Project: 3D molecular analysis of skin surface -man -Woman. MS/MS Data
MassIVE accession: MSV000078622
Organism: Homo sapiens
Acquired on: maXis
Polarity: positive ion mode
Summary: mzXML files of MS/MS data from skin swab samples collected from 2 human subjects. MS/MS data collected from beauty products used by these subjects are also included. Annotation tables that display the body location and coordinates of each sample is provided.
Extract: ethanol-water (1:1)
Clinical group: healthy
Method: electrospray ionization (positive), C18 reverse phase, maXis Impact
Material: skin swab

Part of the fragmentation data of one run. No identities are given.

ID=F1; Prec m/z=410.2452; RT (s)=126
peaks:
410.2402|100
407.2303|36
392.2511|37
388.1943|36
324.1610|31
315.1737|32
239.1573|32
219.1797|31
209.1448|33
208.1186|33

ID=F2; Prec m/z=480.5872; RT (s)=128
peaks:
480.5843|100
474.5803|15
473.2125|13
388.2728|15
366.8949|14
335.6585|12
267.1220|21
185.0720|12
129.0983|17
110.0698|16

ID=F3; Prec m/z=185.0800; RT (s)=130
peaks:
185.0823|100
167.1028|17
157.9827|17
153.0515|29
144.9966|19
141.9574|18
139.0386|17
120.8326|17
107.0605|17
95.0446|19

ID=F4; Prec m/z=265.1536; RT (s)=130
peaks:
263.1399|39
262.2701|49
241.0291|39
219.1512|51
200.0030|40
175.9717|46
165.0921|47
129.1006|42
120.0791|100
91.0537|42

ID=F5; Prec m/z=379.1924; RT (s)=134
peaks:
379.1925|100
329.2039|11
326.0018|12
322.2436|11
318.8340|14
318.2261|18
296.1075|12
279.7289|11
242.1520|12
219.0532|11

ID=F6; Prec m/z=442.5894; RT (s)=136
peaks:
440.7131|85
440.2245|95
409.2207|100
396.1682|90
388.6846|97
386.2496|86
266.1582|92
209.1132|93
185.0860|100
120.0834|86

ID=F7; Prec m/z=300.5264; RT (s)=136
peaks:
298.2069|26
280.0850|30
270.0618|29
268.0666|100
265.1170|30
259.0621|46
239.8103|28
226.0095|31
212.0878|28
171.1138|72

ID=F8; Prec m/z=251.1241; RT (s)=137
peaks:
251.1231|100
249.0661|10
192.1094|10
192.0432|12
189.1037|10
176.0562|11
133.0971|10
130.0634|11
114.0676|13
106.0683|12

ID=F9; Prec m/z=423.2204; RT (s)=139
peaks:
423.2183|100
406.8650|17
405.4894|19
386.2442|15
375.8802|15
291.0842|17
284.1628|17
189.0872|15
129.1005|30
116.0442|16

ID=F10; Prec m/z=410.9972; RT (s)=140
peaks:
410.9933|100
409.1724|25
404.1921|23
381.1301|22
374.7159|21
347.1338|21
278.1633|22
267.0680|21
201.1218|29
136.0714|31

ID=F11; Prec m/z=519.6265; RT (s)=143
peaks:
519.6255|100
473.0051|25
455.7495|23
425.2644|28
249.1761|25
245.0811|33
238.1707|24
191.1261|25
182.1281|30
129.0984|38

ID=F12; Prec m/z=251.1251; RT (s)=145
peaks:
251.1236|100
249.2168|13
249.1046|9
232.1194|10
219.0149|10
190.9995|9
180.8786|8
167.8471|10
120.0791|9
96.0776|11

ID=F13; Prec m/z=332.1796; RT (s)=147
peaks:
286.1523|35
217.1418|34
213.1593|32
177.0980|29
172.1176|32
162.0728|100
150.1007|31
147.1226|31
143.1158|85
118.0725|33

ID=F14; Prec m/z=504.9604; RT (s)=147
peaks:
502.7545|90
495.2552|94
483.8647|90
479.2140|100
471.5602|100
319.1093|90
313.0908|93
281.1517|84
171.0827|93
129.1005|84

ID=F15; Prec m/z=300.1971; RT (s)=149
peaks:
300.1989|100
285.1320|46
258.0940|30
252.0901|27
235.1337|27
203.1079|25
202.1031|25
193.1425|35
145.0493|26
115.0773|25

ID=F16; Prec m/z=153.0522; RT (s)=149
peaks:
153.0510|100
125.0546|26
119.0150|29
113.9635|15
107.0461|21
104.0184|28
93.0317|23

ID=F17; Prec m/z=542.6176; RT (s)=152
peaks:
542.6176|100
501.0142|24
491.2731|12
480.4746|17
341.0761|12
283.1519|15
281.1411|16
129.0984|26
117.0390|12
110.0650|18

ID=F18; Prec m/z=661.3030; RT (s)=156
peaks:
661.3046|100
586.3041|67
585.9753|51
585.6344|70
579.9498|39
416.1817|46
415.1848|60
376.1717|40
295.0970|45
286.1419|62

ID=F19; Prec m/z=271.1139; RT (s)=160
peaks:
271.1148|100
233.1514|14
215.0999|14
174.0656|17
174.0184|13
169.1594|14
153.0664|15
144.0803|19
144.0468|15
115.0517|14

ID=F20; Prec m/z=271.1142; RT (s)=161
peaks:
271.1150|100
247.0258|21
235.1369|22
229.0203|22
224.1545|24
190.1122|20
186.0757|21
177.0558|51
165.0717|22
142.0167|39

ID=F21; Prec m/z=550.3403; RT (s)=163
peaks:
550.3398|75
547.5543|24
534.3203|27
533.3125|100
525.8141|29
494.6665|26
371.1560|23
277.1686|23
270.0553|25
187.0977|27

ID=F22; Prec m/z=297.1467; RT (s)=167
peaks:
295.1562|63
279.1380|79
258.0824|100
241.0804|58
239.0875|65
169.0481|66
127.1049|50
108.0222|41
107.0502|51
95.8787|49

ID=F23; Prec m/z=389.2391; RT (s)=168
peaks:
389.2379|99
334.7186|51
288.1926|48
279.1732|55
230.1153|100
219.0935|48
205.9939|52
160.1360|50
149.0228|79
119.0795|47

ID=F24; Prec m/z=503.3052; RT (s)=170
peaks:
503.3012|60
500.4769|58
496.4693|51
478.6738|52
471.6639|50
450.6696|55
328.1106|61
265.1558|62
133.0811|100
84.0789|49

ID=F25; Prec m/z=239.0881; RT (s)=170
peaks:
239.0898|100
221.0723|21
221.0398|22
219.0966|56
192.1009|54
176.8438|24
172.8259|23
152.9728|20
120.0794|55
95.0853|21

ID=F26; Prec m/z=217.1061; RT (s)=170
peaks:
217.1046|100
201.0879|33
197.1174|28
182.0984|38
174.0708|31
174.0498|33
173.0798|27
158.0690|36
156.0724|33
89.9292|35

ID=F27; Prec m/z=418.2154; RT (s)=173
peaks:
414.7343|52
400.2012|66
365.1932|47
359.0547|47
351.1759|51
291.0238|49
265.0718|49
259.0909|100
200.9103|53
136.0684|48

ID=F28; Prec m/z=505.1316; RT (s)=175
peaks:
505.1343|100
502.8795|7
502.2505|6
433.2379|7
418.2512|6
343.1521|6
209.1529|6
191.1411|10
187.0732|7
182.0484|6

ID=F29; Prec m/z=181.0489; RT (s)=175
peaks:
181.0476|100
179.0685|12
174.0813|15
137.0181|29
135.0743|12
128.9853|15
123.0051|17
111.0401|13
108.0201|14
93.8705|13

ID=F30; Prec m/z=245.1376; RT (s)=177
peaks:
245.1345|100
238.1152|22
227.1296|50
211.1353|23
171.1006|83
169.1283|22
135.0488|24
125.0950|39
109.0962|24
95.9781|24
